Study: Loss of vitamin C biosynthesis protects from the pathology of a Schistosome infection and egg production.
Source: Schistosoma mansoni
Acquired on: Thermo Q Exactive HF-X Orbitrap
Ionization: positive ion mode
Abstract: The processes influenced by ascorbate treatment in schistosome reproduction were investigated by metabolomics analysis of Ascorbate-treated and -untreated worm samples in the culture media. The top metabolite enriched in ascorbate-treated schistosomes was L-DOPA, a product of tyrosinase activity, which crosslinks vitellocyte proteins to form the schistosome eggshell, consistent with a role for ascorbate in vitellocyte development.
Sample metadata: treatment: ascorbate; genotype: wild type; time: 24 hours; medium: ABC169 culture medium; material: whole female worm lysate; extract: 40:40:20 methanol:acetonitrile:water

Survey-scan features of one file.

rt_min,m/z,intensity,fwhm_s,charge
2.72,562.326,1.7e6,6,1
2.72,225.424,1.6e6,9,-
2.72,118.122,1.6e6,48,-
2.72,272.257,1.5e6,7,-
2.72,538.421,1.4e6,5,-
2.72,301.285,1.4e6,6,-
2.72,428.372,1.3e6,5,-
2.72,286.273,1.2e6,6,-
2.72,262.201,1.1e6,5,-
2.72,346.331,1.0e6,7,-
2.72,296.294,1.0e6,7,-
2.72,328.320,1.0e6,6,-
2.72,97.039,1.0e6,5,-
2.72,440.372,9.5e5,3,-
2.72,316.320,9.0e5,6,-
2.72,280.128,8.5e5,5,-
2.72,98.984,8.1e5,5,-
2.72,118.075,7.9e5,14,-
2.72,524.145,7.7e5,5,-
2.72,426.356,6.7e5,6,-
2.72,312.325,6.5e5,6,-
2.72,542.323,6.3e5,5,-
2.72,536.406,5.9e5,5,-
2.72,574.386,5.4e5,6,-
2.72,218.175,5.2e5,11,-
2.72,111.055,4.1e5,27,-
2.74,360.362,2.4e6,6,-
2.74,330.336,2.3e6,7,1
2.74,1017.686,2.1e6,3,-
2.74,149.074,1.9e6,3,-
2.74,263.142,1.8e6,5,-
2.74,478.329,1.5e6,6,-
2.74,408.323,1.5e6,6,-
2.74,444.367,1.5e6,3,-
2.74,309.126,1.3e6,6,-
2.74,627.533,1.2e6,8,-
2.74,536.370,1.2e6,6,-
2.74,169.133,1.1e6,3,-
2.74,125.071,1.0e6,6,-
2.74,494.359,1.0e6,6,-
2.74,247.166,9.7e5,6,-
2.74,454.328,8.9e5,5,-
2.74,119.060,8.9e5,7,-
2.74,424.281,8.3e5,5,-
2.74,468.343,7.3e5,6,-
2.74,300.471,6.2e5,8,-
2.74,707.426,5.1e5,7,-
2.74,176.128,4.5e5,9,-
2.74,310.139,4.3e5,6,-
2.74,77.879,4.2e5,10,-
2.74,77.868,3.8e5,12,-
2.74,77.822,3.7e5,9,-
2.74,77.845,3.2e5,26,-
2.76,188.128,2.2e6,6,-
2.76,298.096,2.2e6,6,-
2.76,534.294,2.0e6,6,-
2.76,480.307,1.7e6,5,-
2.76,530.322,1.7e6,5,-
2.76,452.312,1.6e6,5,-
2.76,502.291,9.8e5,3,-
2.76,367.320,5.9e5,3,-
2.76,410.265,4.0e5,8,-
2.78,122.081,1.1e6,35,-
2.78,460.278,1.1e6,5,-
2.78,840.573,1.1e6,8,-
2.78,231.170,8.7e5,10,-
2.78,94.065,7.8e5,6,-
2.78,102.055,4.8e5,10,-
2.78,84.044,3.2e5,6,-
2.78,299.277,2.9e5,11,-
2.80,99.055,8.9e5,14,-
2.80,598.267,8.3e5,7,-
2.80,812.541,5.7e5,6,1
2.80,236.115,5.3e5,11,-
2.84,104.070,1.3e6,23,-
2.84,95.060,1.1e6,39,-
2.84,352.197,9.2e5,14,-
2.84,841.576,5.5e5,12,-
2.84,110.071,5.5e5,10,-
2.84,797.586,4.1e5,19,-
2.84,170.129,2.8e5,24,-
2.84,81.045,2.5e5,10,-
2.84,141.071,2.1e5,20,-
2.86,234.076,6.9e5,28,-
2.86,209.091,4.2e5,11,-
2.86,300.472,2.6e5,12,-
2.86,706.537,2.5e5,12,-
2.88,235.125,1.2e6,9,-
2.88,235.126,7.8e5,9,-
2.88,838.557,6.4e5,10,1
2.88,149.023,4.0e5,17,-
2.88,235.187,3.7e5,9,-
2.88,794.566,3.6e5,19,-
2.89,445.118,4.1e5,28,-
2.91,899.646,2.7e5,17,-
2.91,203.138,2.3e5,17,-
2.91,72.081,2.2e5,22,-
2.91,859.599,1.9e5,16,-
2.93,112.087,6.0e5,39,-
2.95,168.065,2.0e6,16,-
